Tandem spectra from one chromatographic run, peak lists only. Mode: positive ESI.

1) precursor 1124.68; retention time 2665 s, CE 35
864.44	34
899.59	18
994.71	18
995.59	80
1038.48	53
1062.64	17
1065.99	195
1066.60	1000
1096.54	55
1106.58	280

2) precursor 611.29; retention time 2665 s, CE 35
367.21	134
397.27	452
398.23	684
399.19	866
437.19	141
438.14	125
448.19	266
449.27	883
450.17	1000
579.23	465

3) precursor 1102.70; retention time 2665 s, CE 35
485.23	231
486.27	222
607.42	144
608.18	167
647.36	422
648.38	370
665.32	1000
666.33	875
1044.45	337
1084.66	484

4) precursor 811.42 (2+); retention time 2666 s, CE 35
666.41	93
680.22	453
681.00	126
722.67	100
736.32	100
737.03	1000
788.47	144
1164.51	83
1165.55	135
1222.57	85

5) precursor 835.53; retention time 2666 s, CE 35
515.06	267
682.64	252
696.34	619
753.03	910
753.90	396
794.50	1000
795.29	378
802.93	748
817.31	269
820.86	181

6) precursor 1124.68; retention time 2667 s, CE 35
864.46	32
949.46	17
995.69	83
1038.72	40
1062.55	16
1065.89	194
1066.64	1000
1067.59	19
1096.67	47
1106.59	309

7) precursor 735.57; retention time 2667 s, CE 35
319.31	333
320.25	365
362.87	268
453.21	224
478.75	395
505.07	298
506.74	1000
553.22	612
644.42	406
717.45	314

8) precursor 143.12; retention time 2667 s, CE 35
71.23	17
77.17	14
97.24	78
102.16	55
107.25	11
113.04	11
114.85	22
122.45	136
125.10	1000
131.25	19

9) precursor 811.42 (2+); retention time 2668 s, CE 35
666.26	132
680.16	455
680.93	184
722.74	170
736.78	1000
737.50	307
788.31	168
793.63	91
1066.50	89
1165.52	176

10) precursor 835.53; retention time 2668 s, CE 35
478.37	248
548.35	257
554.10	248
696.30	587
704.85	294
752.47	449
794.05	1000
794.89	665
803.01	561
817.59	460

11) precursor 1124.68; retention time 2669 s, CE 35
864.50	29
899.54	22
994.93	35
995.64	58
1038.66	40
1066.01	235
1066.61	1000
1067.51	26
1096.64	40
1106.60	299

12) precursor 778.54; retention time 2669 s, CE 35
406.45	601
419.17	366
500.59	354
567.14	362
576.21	323
595.43	279
719.44	678
747.24	1000
755.69	543
760.02	859

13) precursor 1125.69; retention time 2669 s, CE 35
995.48	16
996.66	74
1039.05	19
1039.78	33
1063.61	18
1065.88	14
1066.75	138
1067.60	1000
1097.74	35
1107.61	278

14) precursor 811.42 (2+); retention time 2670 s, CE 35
666.22	145
680.19	372
680.98	93
722.74	76
736.90	1000
788.21	127
793.63	108
1066.46	70
1165.45	150
1222.51	68

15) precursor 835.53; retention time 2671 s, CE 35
557.27	208
696.19	713
738.61	321
752.86	604
753.49	452
794.37	349
797.29	198
803.05	1000
817.64	479
826.57	149

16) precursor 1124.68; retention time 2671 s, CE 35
864.50	27
994.69	20
995.58	73
1038.53	45
1062.60	16
1065.67	127
1066.60	1000
1067.66	13
1096.57	37
1106.59	284

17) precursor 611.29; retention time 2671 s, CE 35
195.19	127
367.29	120
397.23	416
398.25	664
399.28	887
438.22	131
448.28	214
449.21	717
450.15	1000
579.24	479

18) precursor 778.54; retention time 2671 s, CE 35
333.73	629
508.18	456
518.34	649
520.46	314
536.80	365
553.66	511
701.50	374
703.47	303
719.33	1000
761.52	392

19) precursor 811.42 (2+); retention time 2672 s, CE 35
666.10	136
680.40	684
722.95	144
736.72	1000
737.47	335
788.51	269
793.60	108
1066.38	76
1164.67	87
1165.55	168

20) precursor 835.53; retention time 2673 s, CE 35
549.04	243
578.92	258
696.62	240
752.36	215
753.02	462
793.81	259
794.43	387
802.97	1000
803.86	290
812.19	206

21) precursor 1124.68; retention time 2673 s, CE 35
864.47	19
994.72	17
995.67	65
1038.45	43
1062.63	12
1066.51	1000
1067.55	20
1096.80	30
1106.07	42
1106.70	199

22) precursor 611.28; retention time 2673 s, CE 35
195.09	160
397.26	355
398.24	792
399.23	959
438.25	137
448.22	192
449.21	643
450.19	1000
578.69	115
579.36	327

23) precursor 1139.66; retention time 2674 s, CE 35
879.47	23
914.44	11
1010.59	44
1053.51	22
1081.57	1000
1082.56	27
1111.63	27
1121.63	377

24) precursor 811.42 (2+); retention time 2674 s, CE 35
666.43	238
680.19	578
680.89	170
722.78	148
736.77	1000
737.56	331
788.50	239
793.55	146
1165.44	206
1222.57	105

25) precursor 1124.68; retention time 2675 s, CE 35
994.71	21
995.60	77
1038.03	19
1038.70	28
1065.72	201
1066.60	1000
1067.55	25
1096.65	36
1105.81	38
1106.60	245

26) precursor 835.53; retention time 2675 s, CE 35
548.37	1000
579.16	455
696.31	775
715.44	458
753.01	689
794.13	391
795.27	853
802.87	649
803.51	618
818.51	485

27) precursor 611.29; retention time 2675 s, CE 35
195.15	141
370.28	112
397.17	407
398.18	635
399.28	770
437.21	111
448.16	222
449.19	719
450.27	1000
579.28	396

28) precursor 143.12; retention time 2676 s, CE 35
71.19	16
97.27	66
100.24	18
102.25	54
115.14	40
119.74	30
122.14	40
122.88	46
125.20	1000
134.06	23

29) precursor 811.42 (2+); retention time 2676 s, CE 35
666.30	147
680.20	493
681.06	166
722.77	113
736.33	142
737.00	1000
788.39	203
793.58	93
1165.57	162
1222.52	88

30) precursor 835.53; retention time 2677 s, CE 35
682.32	441
687.18	273
696.21	603
697.00	234
752.53	617
753.36	396
794.46	296
802.69	1000
803.54	343
817.81	308

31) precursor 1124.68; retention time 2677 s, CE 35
864.48	17
899.54	18
994.76	32
995.70	66
1038.69	34
1065.76	382
1066.63	1000
1096.62	33
1105.77	92
1106.64	251

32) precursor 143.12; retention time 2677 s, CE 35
71.29	19
85.31	15
97.25	28
102.06	35
113.66	13
115.17	39
122.13	86
122.74	196
125.10	1000
134.13	22

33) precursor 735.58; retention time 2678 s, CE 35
319.77	338
478.42	574
496.44	248
504.46	1000
506.41	401
507.43	290
508.51	351
545.38	294
628.26	248
717.29	386

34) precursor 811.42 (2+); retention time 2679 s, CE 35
666.18	171
679.78	121
680.47	523
723.03	126
736.75	1000
737.42	286
788.26	124
793.83	107
1165.46	169
1222.54	90

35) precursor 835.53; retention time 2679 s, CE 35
548.76	359
682.21	579
696.22	901
753.72	467
793.94	619
794.66	830
802.70	1000
803.33	367
818.07	561
821.56	348

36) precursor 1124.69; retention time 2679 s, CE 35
864.46	21
899.56	19
994.76	16
995.61	71
1038.67	32
1065.78	139
1066.61	1000
1067.57	16
1096.53	37
1106.54	285

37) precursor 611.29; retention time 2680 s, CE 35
195.07	143
367.30	107
397.23	329
398.26	581
399.31	774
438.15	140
448.27	230
449.28	750
450.21	1000
579.36	408

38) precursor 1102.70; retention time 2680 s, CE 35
485.29	359
486.21	232
608.36	164
647.32	246
648.31	209
665.29	907
666.29	1000
891.78	156
1044.37	367
1084.61	594

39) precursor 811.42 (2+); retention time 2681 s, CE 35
666.16	121
680.36	557
722.96	134
736.82	1000
737.52	232
788.50	204
793.66	132
1066.48	78
1164.56	79
1165.52	176

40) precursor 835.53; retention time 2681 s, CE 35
598.15	159
687.65	198
696.18	295
738.85	293
752.87	934
785.60	184
794.06	212
795.19	481
802.87	1000
803.74	295

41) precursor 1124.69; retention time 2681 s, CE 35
899.54	15
949.65	16
995.56	77
1038.57	41
1062.71	20
1065.99	224
1066.60	1000
1067.56	20
1096.48	49
1106.58	320

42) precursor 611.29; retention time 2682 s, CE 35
195.10	162
370.21	133
397.18	307
398.22	771
399.17	821
438.18	169
448.21	306
449.16	707
450.20	1000
579.26	406

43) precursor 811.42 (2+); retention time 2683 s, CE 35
666.35	148
679.89	150
680.53	368
722.80	113
736.90	1000
788.55	194
793.52	76
1165.49	147
1166.55	57
1222.45	72

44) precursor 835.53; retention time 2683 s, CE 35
437.39	293
548.03	698
548.86	296
696.23	830
696.93	748
752.81	797
794.56	947
802.90	543
803.58	1000
817.39	331

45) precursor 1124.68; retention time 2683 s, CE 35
864.59	18
994.57	28
995.59	62
1038.56	37
1062.81	16
1065.57	286
1066.56	1000
1096.65	40
1105.77	96
1106.65	244

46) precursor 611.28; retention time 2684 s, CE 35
195.22	114
366.26	121
397.23	352
398.23	634
399.20	887
438.12	110
448.33	283
449.16	620
450.23	1000
579.17	421

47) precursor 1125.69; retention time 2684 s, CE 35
865.52	21
995.61	21
996.60	66
1039.54	59
1063.56	33
1067.00	407
1067.64	1000
1097.56	55
1106.90	21
1107.59	335

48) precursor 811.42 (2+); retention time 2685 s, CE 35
666.51	138
680.23	488
680.90	126
722.92	123
736.90	1000
788.46	163
793.34	64
1066.39	80
1164.54	96
1165.53	162

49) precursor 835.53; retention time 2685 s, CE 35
548.80	422
682.42	357
696.04	435
739.35	326
752.67	1000
753.28	386
794.27	623
802.79	961
803.63	583
818.40	317

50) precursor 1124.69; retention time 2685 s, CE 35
864.55	21
994.86	30
995.65	60
1038.64	36
1062.67	22
1065.81	279
1066.64	1000
1096.68	38
1106.11	100
1106.72	211

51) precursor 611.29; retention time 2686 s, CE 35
366.29	107
397.24	321
398.27	768
399.18	945
436.24	108
438.28	119
448.20	247
449.26	873
450.16	1000
579.20	431

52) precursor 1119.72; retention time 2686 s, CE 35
863.36	528
914.43	675
945.57	494
962.54	573
1004.29	527
1006.39	1000
1008.69	709
1058.96	576
1091.36	795
1093.00	863

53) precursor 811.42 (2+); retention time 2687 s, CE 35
666.36	186
680.23	423
681.06	170
722.87	107
736.32	168
737.09	1000
788.29	149
789.09	102
1164.44	85
1165.53	161

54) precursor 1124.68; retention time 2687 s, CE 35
864.54	21
899.62	18
994.53	23
995.60	62
1038.63	42
1065.78	337
1066.65	1000
1096.60	36
1105.76	60
1106.67	251

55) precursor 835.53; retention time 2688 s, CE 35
478.24	183
553.65	206
696.33	490
752.74	979
794.39	813
802.32	401
803.04	1000
808.87	181
817.13	268
819.03	179

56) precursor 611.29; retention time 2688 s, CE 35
195.05	139
367.21	125
397.18	367
398.20	716
399.19	808
438.27	139
448.23	218
449.14	813
450.13	1000
579.24	361

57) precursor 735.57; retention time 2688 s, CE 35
319.18	365
321.40	601
452.79	523
479.37	336
497.20	274
504.40	570
505.33	748
506.28	1000
507.47	488
566.07	390

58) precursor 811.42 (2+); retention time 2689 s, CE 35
666.53	169
680.19	607
680.96	123
722.78	138
736.71	1000
737.48	346
788.46	269
793.56	125
1066.47	87
1165.52	198

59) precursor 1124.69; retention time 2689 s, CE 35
864.61	24
994.65	23
995.67	77
1038.66	35
1065.74	260
1066.59	1000
1067.59	20
1096.61	31
1105.74	41
1106.63	251

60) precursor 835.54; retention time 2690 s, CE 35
652.29	145
683.01	468
683.93	145
696.42	688
752.80	570
794.52	275
802.65	1000
803.96	299
817.94	364
822.07	151

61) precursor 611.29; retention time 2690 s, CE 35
195.16	117
397.28	401
398.24	738
399.24	878
437.26	113
438.17	153
448.17	256
449.24	872
450.28	1000
579.25	438

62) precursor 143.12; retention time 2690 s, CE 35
69.30	20
71.26	17
97.25	40
102.01	84
107.32	46
115.11	56
121.81	29
122.74	124
125.17	1000
131.11	31

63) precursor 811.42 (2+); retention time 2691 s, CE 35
666.22	123
680.21	534
680.93	121
722.79	136
736.40	451
737.06	1000
788.27	176
1066.49	84
1164.63	122
1165.58	181

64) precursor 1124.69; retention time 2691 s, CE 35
864.57	27
899.43	26
995.47	87
1038.57	47
1062.62	23
1066.00	162
1066.64	1000
1096.63	36
1106.05	25
1106.65	237

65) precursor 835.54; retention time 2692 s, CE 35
548.39	253
554.30	191
579.32	162
696.23	278
752.90	1000
761.18	167
794.51	491
802.89	666
803.52	320
817.20	361

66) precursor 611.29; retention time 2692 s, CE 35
195.10	112
397.14	353
398.22	703
399.19	853
438.23	123
448.18	221
449.18	792
450.14	1000
578.49	119
579.35	385

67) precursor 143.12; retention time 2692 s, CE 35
83.14	25
97.18	72
102.19	84
107.30	32
113.88	62
115.11	40
122.66	102
125.21	1000
131.01	27
134.15	26

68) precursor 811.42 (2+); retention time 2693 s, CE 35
666.19	147
679.86	139
680.60	580
722.75	146
736.76	1000
737.55	313
788.50	220
1164.43	92
1165.51	205
1222.46	86

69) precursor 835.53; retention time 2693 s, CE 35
548.12	190
569.36	130
696.34	534
696.95	185
738.97	150
752.98	719
794.20	458
802.83	1000
803.71	183
817.31	129

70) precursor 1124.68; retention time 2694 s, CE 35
864.53	19
899.52	10
949.39	10
995.68	67
1038.50	39
1062.60	23
1066.56	1000
1067.49	20
1096.58	29
1106.60	240

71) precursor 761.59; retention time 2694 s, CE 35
282.36	438
284.15	436
421.52	508
478.82	679
505.41	779
523.04	805
620.57	1000
687.16	433
693.95	510
732.85	756

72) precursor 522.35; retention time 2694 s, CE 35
184.20	301
346.17	10
347.16	26
504.35	1000

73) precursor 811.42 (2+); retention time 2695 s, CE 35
666.17	150
680.29	441
681.27	73
722.98	129
728.10	79
736.90	1000
788.56	147
793.53	126
1164.70	105
1165.51	155

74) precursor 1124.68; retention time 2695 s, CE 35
864.49	23
899.31	29
994.72	17
995.64	80
1038.71	37
1065.69	121
1066.57	1000
1096.58	54
1105.94	22
1106.63	275

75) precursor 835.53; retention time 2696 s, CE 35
554.03	245
696.13	272
696.85	387
706.73	367
752.80	842
753.41	396
794.86	497
802.83	1000
803.68	406
814.55	200

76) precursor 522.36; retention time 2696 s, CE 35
184.12	308
258.17	11
345.16	12
346.13	18
347.23	15
504.35	1000

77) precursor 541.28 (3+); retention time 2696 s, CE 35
456.24	21
491.32	127
497.75	35
509.62	110
525.72	39
582.75	25
679.84	39
680.51	24
736.52	1000
737.35	42

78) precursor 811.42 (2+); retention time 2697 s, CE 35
666.16	142
680.16	472
680.97	116
722.68	114
736.66	1000
737.46	208
788.19	168
793.65	94
1164.43	118
1165.49	142

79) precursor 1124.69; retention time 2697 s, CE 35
864.48	22
899.65	19
994.67	33
995.58	72
1038.74	40
1065.79	353
1066.64	1000
1096.61	42
1105.58	50
1106.60	308

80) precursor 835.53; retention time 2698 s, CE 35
579.34	264
674.17	212
680.84	243
696.23	318
696.89	224
752.72	650
794.19	1000
802.80	771
803.48	479
817.19	315

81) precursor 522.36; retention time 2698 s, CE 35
184.11	324
346.13	11
504.34	1000

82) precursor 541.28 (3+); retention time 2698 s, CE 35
456.09	15
491.33	119
497.83	41
509.70	86
525.14	15
525.86	36
582.66	14
626.31	21
680.06	59
736.55	1000

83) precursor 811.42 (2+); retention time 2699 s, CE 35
666.19	177
680.39	705
722.92	233
736.80	1000
737.45	295
788.57	246
793.88	79
1164.54	90
1165.51	174
1222.57	74

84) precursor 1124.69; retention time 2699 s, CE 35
864.59	16
949.63	11
995.54	54
1038.58	37
1062.69	18
1065.84	113
1066.60	1000
1067.63	18
1096.64	32
1106.60	264

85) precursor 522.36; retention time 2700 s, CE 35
184.21	336
346.03	12
347.21	10
504.29	1000

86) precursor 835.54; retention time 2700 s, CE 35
553.81	432
687.68	184
696.26	402
696.95	243
738.78	551
753.00	832
781.30	255
794.15	529
802.85	1000
804.00	264

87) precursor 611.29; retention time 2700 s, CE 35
195.05	179
366.19	97
367.19	97
397.18	405
398.25	703
399.24	808
448.34	257
449.25	690
450.26	1000
579.21	426

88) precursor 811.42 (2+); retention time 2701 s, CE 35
666.46	151
679.93	196
680.56	448
722.80	133
736.78	1000
737.48	302
788.53	255
793.57	116
1164.56	85
1165.53	210

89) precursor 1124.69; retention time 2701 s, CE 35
864.60	20
899.38	11
949.39	15
995.68	71
1038.63	29
1062.70	15
1066.50	1000
1067.55	28
1096.59	32
1106.60	259

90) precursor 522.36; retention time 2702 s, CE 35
184.16	358
345.13	12
346.15	13
347.16	17
504.34	1000

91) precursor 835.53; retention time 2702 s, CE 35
687.77	79
696.49	438
753.04	760
776.29	94
793.93	231
794.86	197
802.92	1000
803.66	109
817.86	82
826.01	108

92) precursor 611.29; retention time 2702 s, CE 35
195.03	132
366.21	124
397.22	382
398.24	760
399.27	873
438.23	121
448.25	206
449.20	808
450.27	1000
579.28	444

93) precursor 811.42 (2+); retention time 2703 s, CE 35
666.17	130
680.21	521
680.99	139
722.89	187
736.75	1000
737.46	283
788.52	242
793.62	92
1066.52	94
1165.55	164

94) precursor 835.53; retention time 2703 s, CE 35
548.32	162
682.39	184
688.35	166
696.26	502
738.90	228
752.78	627
753.43	378
793.93	454
803.05	1000
817.71	432

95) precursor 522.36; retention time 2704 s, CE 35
184.18	344
258.11	12
345.89	12
347.06	23
504.38	1000
512.71	18

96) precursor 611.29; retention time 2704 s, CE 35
195.11	156
367.20	128
397.25	345
398.24	628
399.19	773
437.21	112
448.21	169
449.20	683
450.21	1000
579.38	386

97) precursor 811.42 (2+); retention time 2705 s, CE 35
666.14	211
679.78	344
680.44	571
722.64	189
736.29	735
736.99	1000
787.81	123
788.47	252
1164.49	223
1165.53	188

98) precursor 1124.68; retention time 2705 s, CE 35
864.52	24
899.56	14
949.64	14
995.62	79
1038.71	38
1062.62	18
1066.56	1000
1067.65	12
1096.58	33
1106.62	242

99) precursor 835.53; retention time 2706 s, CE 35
548.74	471
688.08	358
696.23	781
744.37	420
753.15	1000
780.44	422
794.18	783
802.95	801
817.23	793
821.82	485

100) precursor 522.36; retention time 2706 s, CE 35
184.19	342
346.11	22
347.27	24
504.36	1000

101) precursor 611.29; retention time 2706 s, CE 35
195.13	119
397.24	358
398.21	671
399.23	892
437.26	116
438.20	111
448.20	255
449.21	765
450.24	1000
579.22	403

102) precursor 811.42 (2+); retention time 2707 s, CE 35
666.24	123
680.26	561
680.96	156
722.88	197
736.80	1000
737.45	370
788.51	253
793.66	111
1066.50	87
1165.54	155

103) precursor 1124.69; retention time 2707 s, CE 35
864.51	17
899.60	17
995.57	56
1038.64	37
1062.61	15
1066.53	1000
1067.61	16
1096.62	35
1106.59	255

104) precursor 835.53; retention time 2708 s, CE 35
531.31	104
609.53	94
696.32	176
738.65	190
752.70	223
753.42	154
794.54	552
803.08	1000
803.87	150
812.11	93

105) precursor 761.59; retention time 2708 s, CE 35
342.25	276
354.09	182
504.35	960
505.33	1000
549.47	275
554.39	281
589.69	428
631.04	243
698.01	215
743.59	348

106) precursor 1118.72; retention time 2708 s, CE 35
768.23	433
921.65	424
958.77	552
1008.78	642
1013.95	607
1054.12	1000
1075.81	879
1089.80	630
1091.84	866
1092.69	536

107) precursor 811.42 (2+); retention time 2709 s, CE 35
666.19	133
680.23	528
680.98	141
722.99	202
736.77	1000
737.46	353
788.41	260
794.21	76
1164.49	82
1165.54	265

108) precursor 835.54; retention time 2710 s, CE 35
437.11	149
553.38	217
659.33	143
682.02	476
696.26	472
752.87	539
794.14	928
802.64	1000
803.43	143
818.34	166

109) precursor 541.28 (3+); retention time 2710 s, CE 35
491.34	111
497.82	36
509.69	107
525.75	81
529.18	21
582.72	26
626.31	18
680.04	55
736.52	1000
737.40	34

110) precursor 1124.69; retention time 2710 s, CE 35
864.56	19
899.49	14
949.65	14
994.91	20
995.60	53
1038.64	38
1062.77	12
1066.50	1000
1096.68	32
1106.60	230

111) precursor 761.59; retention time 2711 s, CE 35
339.37	354
452.93	372
496.27	555
505.46	1000
585.19	419
589.45	619
703.61	396
721.57	331
725.26	378
743.03	367

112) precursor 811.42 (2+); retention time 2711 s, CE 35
666.55	150
680.31	732
722.95	184
736.74	1000
737.48	372
788.34	194
789.06	112
793.60	81
1066.41	90
1165.50	228

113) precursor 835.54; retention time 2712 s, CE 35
548.27	198
554.07	186
696.32	733
752.94	293
760.91	154
772.53	186
780.92	177
794.05	418
803.04	1000
812.17	216

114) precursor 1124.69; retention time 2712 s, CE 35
864.48	19
899.57	12
995.65	56
1038.67	44
1062.75	17
1066.57	1000
1067.57	14
1096.67	36
1106.64	225

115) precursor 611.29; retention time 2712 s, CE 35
196.17	119
370.29	114
397.15	356
398.19	708
399.24	794
437.12	118
448.14	231
449.19	707
450.28	1000
579.27	364

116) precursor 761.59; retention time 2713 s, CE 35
478.25	636
496.31	751
504.16	522
525.47	550
578.42	1000
589.46	793
698.34	561
730.41	279
743.11	518
743.78	582

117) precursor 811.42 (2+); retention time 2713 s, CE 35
666.44	148
679.86	128
680.49	462
722.73	109
736.29	144
736.98	1000
788.31	132
793.72	101
1164.71	137
1165.59	145

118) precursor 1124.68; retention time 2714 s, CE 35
864.45	24
899.60	20
994.79	28
995.68	60
1038.63	43
1062.85	17
1065.85	266
1066.64	1000
1096.65	38
1106.54	286

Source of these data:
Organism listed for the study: Spinacia oleracea
Acquired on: LTQ-FT (Thermo Fisher Scientific)
Sample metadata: cultivar: Nihon; organism: Spinacia oleracea; tissue: leaf
Data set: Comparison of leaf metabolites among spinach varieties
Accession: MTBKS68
